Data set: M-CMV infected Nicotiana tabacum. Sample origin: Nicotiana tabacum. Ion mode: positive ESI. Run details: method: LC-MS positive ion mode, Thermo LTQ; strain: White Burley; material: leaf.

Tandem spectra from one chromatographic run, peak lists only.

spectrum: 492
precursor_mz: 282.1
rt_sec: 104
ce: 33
peaks:
  229.0: 100
  246.7: 43
  163.0: 9
  85.0: 7
  211.1: 5
  264.4: 3
  145.0: 2
  206.9: 2
  151.1: 2
  179.9: 1
  136.1: 1
  265.2: 1

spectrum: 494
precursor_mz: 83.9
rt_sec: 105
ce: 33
peaks:
  83.9: 100

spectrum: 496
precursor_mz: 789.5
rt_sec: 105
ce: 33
peaks:
  732.5: 100
  706.5: 100
  707.5: 43
  627.7: 38
  733.5: 32
  746.7: 23
  285.3: 19
  758.7: 10
  747.5: 10
  391.5: 9
  628.7: 8
  771.6: 8
  447.5: 7
  267.3: 6

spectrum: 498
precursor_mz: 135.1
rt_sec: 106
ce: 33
peaks:
  88.9: 100
  134.9: 17
  107.0: 2
  116.9: 2

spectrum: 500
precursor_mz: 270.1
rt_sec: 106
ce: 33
peaks:
  253.0: 100

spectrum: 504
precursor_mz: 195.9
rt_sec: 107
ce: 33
peaks:
  163.9: 100
  163.1: 13
  181.7: 6
  178.0: 5
  177.2: 4
  179.0: 3
  186.2: 3
  134.2: 1

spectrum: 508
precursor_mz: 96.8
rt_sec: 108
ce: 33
peaks:
  97.0: 100
  69.0: 1

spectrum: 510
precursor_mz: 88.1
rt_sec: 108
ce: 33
peaks:
  87.9: 100

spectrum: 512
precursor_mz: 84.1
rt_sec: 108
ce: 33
peaks:
  83.9: 100

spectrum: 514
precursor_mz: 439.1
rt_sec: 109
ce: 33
peaks:
  220.1: 100
  174.0: 11

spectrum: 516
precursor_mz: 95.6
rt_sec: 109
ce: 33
peaks:
  95.0: 100
  95.9: 90

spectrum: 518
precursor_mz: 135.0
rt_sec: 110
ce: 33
peaks:
  88.9: 100
  135.1: 23
  106.9: 2
  116.9: 2
  115.9: 1

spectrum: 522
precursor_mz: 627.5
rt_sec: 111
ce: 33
peaks:
  570.6: 100
  544.4: 68
  219.2: 60
  571.5: 28
  584.4: 21
  545.5: 19
  188.1: 7
  585.6: 7
  465.4: 7
  220.2: 6
  391.3: 5
  609.6: 5
  596.6: 4
  447.6: 3

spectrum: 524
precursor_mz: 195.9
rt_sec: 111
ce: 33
peaks:
  163.9: 100
  163.1: 16
  178.1: 5
  177.0: 5
  181.9: 4
  179.1: 4
  133.1: 1
  167.1: 1
  134.0: 1
  134.9: 1

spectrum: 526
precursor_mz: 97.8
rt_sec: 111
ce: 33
peaks:
  97.9: 100
  68.9: 2
  78.9: 1

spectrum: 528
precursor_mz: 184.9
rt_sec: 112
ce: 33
peaks:
  133.9: 100
  167.0: 9
  166.0: 3
  109.9: 3
  168.0: 2
  157.2: 1
  138.9: 1

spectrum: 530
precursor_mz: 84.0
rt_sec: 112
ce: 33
peaks:
  83.9: 100

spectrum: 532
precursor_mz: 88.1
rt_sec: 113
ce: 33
peaks:
  87.9: 100
  86.9: 5

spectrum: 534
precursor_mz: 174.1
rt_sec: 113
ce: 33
peaks:
  128.1: 100
  127.1: 63
  126.1: 11
  156.0: 5
  157.2: 5
  155.1: 2

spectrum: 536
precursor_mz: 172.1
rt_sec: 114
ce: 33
peaks:
  126.0: 100
  125.2: 53
  127.0: 42
  124.2: 7
  155.1: 5
  154.1: 4
  156.1: 2
  153.1: 1

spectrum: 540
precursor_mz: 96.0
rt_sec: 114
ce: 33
peaks:
  95.8: 100
  67.0: 1

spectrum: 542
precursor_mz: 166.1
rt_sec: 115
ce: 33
peaks:
  120.0: 100
  149.1: 4
  121.1: 2

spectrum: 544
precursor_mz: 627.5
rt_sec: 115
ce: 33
peaks:
  219.1: 100
  570.6: 86
  544.6: 73
  571.6: 26
  545.5: 21
  584.5: 12
  188.0: 12
  220.2: 10
  465.5: 9
  391.4: 6
  609.6: 5
  585.6: 5
  596.5: 5
  597.6: 3

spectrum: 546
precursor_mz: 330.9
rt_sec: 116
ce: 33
peaks:
  166.0: 100
  120.0: 8

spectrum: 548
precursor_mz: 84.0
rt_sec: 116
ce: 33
peaks:
  83.8: 100

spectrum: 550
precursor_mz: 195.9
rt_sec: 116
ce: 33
peaks:
  163.8: 100
  162.8: 9
  177.1: 4
  178.1: 4
  181.9: 4
  179.1: 3
  132.9: 2
  88.9: 2
  181.2: 2
  134.0: 1

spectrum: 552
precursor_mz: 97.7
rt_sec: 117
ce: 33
peaks:
  97.9: 100
  68.9: 1
  55.0: 1

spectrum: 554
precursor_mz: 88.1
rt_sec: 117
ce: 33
peaks:
  87.9: 100
  71.0: 1
  69.0: 1
  70.0: 1

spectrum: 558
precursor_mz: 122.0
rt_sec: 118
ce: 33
peaks:
  105.0: 100
  121.9: 32

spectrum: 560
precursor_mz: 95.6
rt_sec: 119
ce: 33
peaks:
  95.9: 100
  93.2: 7
  82.8: 6

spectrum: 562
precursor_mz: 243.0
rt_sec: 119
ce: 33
peaks:
  121.9: 100
  105.0: 4
  225.0: 3

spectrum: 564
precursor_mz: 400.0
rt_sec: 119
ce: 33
peaks:
  121.9: 100
  279.1: 29
  149.0: 3
  205.0: 2

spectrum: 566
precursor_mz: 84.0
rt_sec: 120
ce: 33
peaks:
  83.9: 100
  55.0: 1

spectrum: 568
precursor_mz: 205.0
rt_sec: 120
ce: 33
peaks:
  121.9: 100
  187.1: 69
  186.0: 37
  170.0: 17
  169.0: 6
  188.0: 5
  174.1: 4
  149.1: 3
  171.9: 2
  177.0: 2
  159.2: 1

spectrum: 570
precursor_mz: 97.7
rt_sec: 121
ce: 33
peaks:
  97.9: 100
  69.0: 2

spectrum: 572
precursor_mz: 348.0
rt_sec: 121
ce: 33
peaks:
  169.0: 100
  330.9: 27
  180.1: 10
  329.2: 8
  313.1: 6
  330.2: 4
  125.0: 2

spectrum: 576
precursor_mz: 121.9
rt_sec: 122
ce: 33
peaks:
  105.1: 100
  121.9: 28

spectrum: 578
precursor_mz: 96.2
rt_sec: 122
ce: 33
peaks:
  95.9: 100
  94.9: 62

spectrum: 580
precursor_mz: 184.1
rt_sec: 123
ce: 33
peaks:
  166.9: 100
  124.0: 21
  168.0: 4
  165.0: 2
  125.1: 1
  139.0: 1

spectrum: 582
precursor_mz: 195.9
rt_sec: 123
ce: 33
peaks:
  163.9: 100
  163.2: 13
  181.6: 6
  178.2: 6
  177.2: 5
  179.1: 4
  133.0: 3
  120.9: 3
  88.9: 2
  134.1: 1
  122.0: 1

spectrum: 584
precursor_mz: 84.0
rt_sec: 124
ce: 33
peaks:
  83.9: 100
  83.1: 2

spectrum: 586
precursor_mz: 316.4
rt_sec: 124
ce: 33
peaks:
  216.2: 100
  176.0: 13
  217.2: 10
  260.1: 5
  159.1: 3
  184.1: 3
  177.1: 1

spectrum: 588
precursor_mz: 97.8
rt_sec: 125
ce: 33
peaks:
  97.9: 100
  69.1: 1

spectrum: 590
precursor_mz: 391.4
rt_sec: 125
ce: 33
peaks:
  219.2: 100
  162.1: 17
  149.0: 15
  220.2: 12
  188.1: 9
  163.1: 4
  279.1: 4
  334.4: 4
  308.4: 3
  170.0: 3
  166.9: 3
  373.4: 3
  201.1: 2
  136.0: 1

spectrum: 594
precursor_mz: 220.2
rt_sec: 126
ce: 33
peaks:
  202.1: 100
  89.9: 34
  184.1: 24
  116.0: 4
  174.1: 3
  203.2: 2
  71.9: 2

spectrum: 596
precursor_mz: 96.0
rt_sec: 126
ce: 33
peaks:
  96.0: 100
  95.0: 84

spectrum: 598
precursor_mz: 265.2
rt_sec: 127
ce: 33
peaks:
  248.2: 100
  177.0: 69
  206.1: 20
  114.0: 13
  249.3: 12
  152.0: 11
  114.9: 9
  178.0: 6
  88.9: 5
  207.2: 3
  98.0: 2
  223.0: 2

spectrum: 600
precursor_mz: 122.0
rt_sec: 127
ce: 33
peaks:
  104.9: 100
  121.9: 30
  60.9: 1

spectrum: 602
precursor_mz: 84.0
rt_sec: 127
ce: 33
peaks:
  83.9: 100

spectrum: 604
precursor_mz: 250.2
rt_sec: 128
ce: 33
peaks:
  83.9: 100
  81.9: 3
  84.9: 2
  136.1: 2

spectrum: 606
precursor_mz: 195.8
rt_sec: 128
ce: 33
peaks:
  163.9: 100
  162.9: 10
  178.1: 6
  181.9: 4
  177.1: 3
  179.0: 3
  133.0: 1
  133.9: 1
  88.9: 1
  180.9: 1

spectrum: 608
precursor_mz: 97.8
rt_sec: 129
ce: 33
peaks:
  97.9: 100
  68.8: 1
  69.9: 1

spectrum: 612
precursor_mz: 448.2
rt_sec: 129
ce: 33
peaks:
  259.2: 100
  301.2: 87
  430.3: 68
  406.4: 56
  284.3: 44
  319.2: 36
  302.2: 31
  431.3: 26
  260.2: 16
  277.4: 11
  407.4: 10
  388.3: 10
  285.2: 7
  320.2: 6

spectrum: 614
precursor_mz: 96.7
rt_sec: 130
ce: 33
peaks:
  96.8: 100
  95.9: 66

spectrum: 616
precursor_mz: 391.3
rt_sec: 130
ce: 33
peaks:
  219.2: 100
  149.0: 23
  162.0: 15
  220.3: 13
  188.1: 9
  334.4: 6
  166.9: 6
  279.2: 5
  308.3: 4
  163.1: 4
  170.0: 3
  165.1: 3
  373.3: 2
  201.2: 2

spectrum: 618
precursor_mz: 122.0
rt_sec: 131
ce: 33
peaks:
  104.9: 100
  122.0: 34
  103.8: 1
  60.9: 1

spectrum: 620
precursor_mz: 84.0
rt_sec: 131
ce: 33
peaks:
  83.8: 100

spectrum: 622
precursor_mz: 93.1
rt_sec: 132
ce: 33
peaks:
  93.1: 100
  74.8: 3
  61.0: 3

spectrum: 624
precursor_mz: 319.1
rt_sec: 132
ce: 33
peaks:
  277.2: 100
  284.1: 52
  302.2: 39
  301.4: 22
  278.1: 14
  285.1: 8
  303.2: 6
  259.2: 3
  234.3: 2

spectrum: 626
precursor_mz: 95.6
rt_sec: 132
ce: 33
peaks:
  95.9: 100
  94.9: 79

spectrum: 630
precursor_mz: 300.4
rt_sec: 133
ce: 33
peaks:
  193.2: 100
  250.1: 91
  250.9: 31
  234.4: 16
  272.2: 15
  282.0: 13
  216.1: 12
  230.3: 10
  283.1: 10
  143.1: 10
  202.1: 8
  122.9: 6
  281.1: 5
  272.9: 5

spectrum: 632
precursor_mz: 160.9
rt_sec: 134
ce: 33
peaks:
  144.0: 100

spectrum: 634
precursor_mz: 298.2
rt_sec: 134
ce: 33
peaks:
  280.8: 100
  162.8: 5
  279.5: 2
  144.9: 1
  118.9: 1
  244.9: 1

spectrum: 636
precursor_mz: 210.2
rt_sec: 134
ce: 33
peaks:
  192.1: 100
  193.0: 49
  191.1: 29
  194.0: 1

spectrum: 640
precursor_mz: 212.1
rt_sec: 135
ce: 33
peaks:
  193.2: 100
  194.1: 52
  192.2: 27
  195.2: 5
  191.2: 1

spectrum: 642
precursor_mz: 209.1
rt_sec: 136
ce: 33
peaks:
  192.1: 100
  191.0: 73
  193.1: 24
  190.2: 21

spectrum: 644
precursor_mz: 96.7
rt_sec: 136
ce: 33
peaks:
  96.9: 100
  95.9: 82

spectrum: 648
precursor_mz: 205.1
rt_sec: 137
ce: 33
peaks:
  188.0: 100

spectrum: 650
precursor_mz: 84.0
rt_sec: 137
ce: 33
peaks:
  83.8: 100
  82.8: 1

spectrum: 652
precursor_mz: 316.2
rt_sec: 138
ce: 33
peaks:
  101.9: 100
  122.9: 29
  184.1: 8
  128.0: 5
  255.0: 4
  133.0: 3
  114.9: 3
  103.0: 1

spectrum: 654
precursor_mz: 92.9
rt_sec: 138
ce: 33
peaks:
  93.1: 100
  60.7: 1
  91.0: 1

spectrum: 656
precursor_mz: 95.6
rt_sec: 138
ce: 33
peaks:
  95.8: 100
  94.9: 87

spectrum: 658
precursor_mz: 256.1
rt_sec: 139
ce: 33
peaks:
  239.1: 100
  237.2: 6

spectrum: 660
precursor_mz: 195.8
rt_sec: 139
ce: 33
peaks:
  163.9: 100
  163.1: 13
  178.0: 5
  181.9: 4
  177.1: 4
  179.0: 3
  181.1: 1
  138.1: 1

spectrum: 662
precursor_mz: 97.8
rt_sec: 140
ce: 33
peaks:
  97.9: 100
  69.0: 1
  70.0: 1
  54.9: 1

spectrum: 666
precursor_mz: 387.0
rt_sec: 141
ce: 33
peaks:
  352.0: 100
  190.1: 35
  174.0: 21
  351.2: 14
  369.3: 5
  370.1: 4
  350.2: 3
  323.0: 2
  368.3: 2
  130.1: 2
  285.2: 2
  171.9: 1
  215.3: 1
  348.2: 1

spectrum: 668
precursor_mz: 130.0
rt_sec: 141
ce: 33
peaks:
  130.1: 100
  74.0: 3

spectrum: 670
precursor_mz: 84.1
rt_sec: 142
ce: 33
peaks:
  83.9: 100
  82.9: 1

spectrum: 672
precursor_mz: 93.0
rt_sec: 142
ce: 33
peaks:
  92.9: 100
  73.9: 2
  74.9: 1
  61.0: 1

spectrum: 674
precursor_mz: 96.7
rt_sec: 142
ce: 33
peaks:
  96.9: 100
  95.8: 66

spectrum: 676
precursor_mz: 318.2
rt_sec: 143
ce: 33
peaks:
  265.1: 100
  300.9: 84
  205.1: 71
  247.0: 59
  229.1: 33
  187.0: 14
  180.1: 5
  179.0: 5
  282.9: 4
  120.9: 3
  223.0: 2
  163.0: 2

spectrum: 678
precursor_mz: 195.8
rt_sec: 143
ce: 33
peaks:
  163.8: 100
  163.0: 13
  178.0: 4
  177.0: 4
  181.3: 3
  179.1: 3
  182.0: 2
  133.0: 1

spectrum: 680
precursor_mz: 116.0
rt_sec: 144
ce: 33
peaks:
  83.9: 100
  115.9: 81
  96.9: 8
  70.0: 4
  87.9: 3
  97.9: 3
  86.9: 3
  55.9: 1
  82.9: 1
  99.0: 1
  73.9: 1

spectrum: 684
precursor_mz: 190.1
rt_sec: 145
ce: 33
peaks:
  172.8: 100
  154.9: 2

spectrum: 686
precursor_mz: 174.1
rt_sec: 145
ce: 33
peaks:
  174.2: 100
  118.1: 69
  156.1: 40
  100.0: 28
  114.1: 17
  157.0: 14
  155.0: 6
  72.0: 6
  130.0: 5
  140.9: 4
  126.9: 3
  127.9: 3
  57.9: 3
  119.0: 2

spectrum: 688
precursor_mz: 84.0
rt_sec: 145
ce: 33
peaks:
  83.8: 100

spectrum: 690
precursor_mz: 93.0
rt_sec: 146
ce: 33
peaks:
  93.0: 100
  75.0: 2
  61.0: 2
  73.7: 2
  65.1: 1

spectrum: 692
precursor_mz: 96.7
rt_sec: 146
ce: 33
peaks:
  97.0: 100
  95.8: 74

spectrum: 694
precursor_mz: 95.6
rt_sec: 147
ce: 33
peaks:
  96.0: 100
  94.9: 93

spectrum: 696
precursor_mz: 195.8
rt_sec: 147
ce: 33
peaks:
  163.9: 100
  163.0: 9
  177.0: 5
  181.6: 5
  178.0: 4
  112.0: 2
  178.9: 2

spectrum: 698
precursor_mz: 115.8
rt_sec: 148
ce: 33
peaks:
  83.8: 100
  116.0: 80
  97.0: 7
  70.0: 4
  97.9: 3
  86.9: 3
  88.0: 3
  73.9: 1
  55.7: 1
  99.0: 1
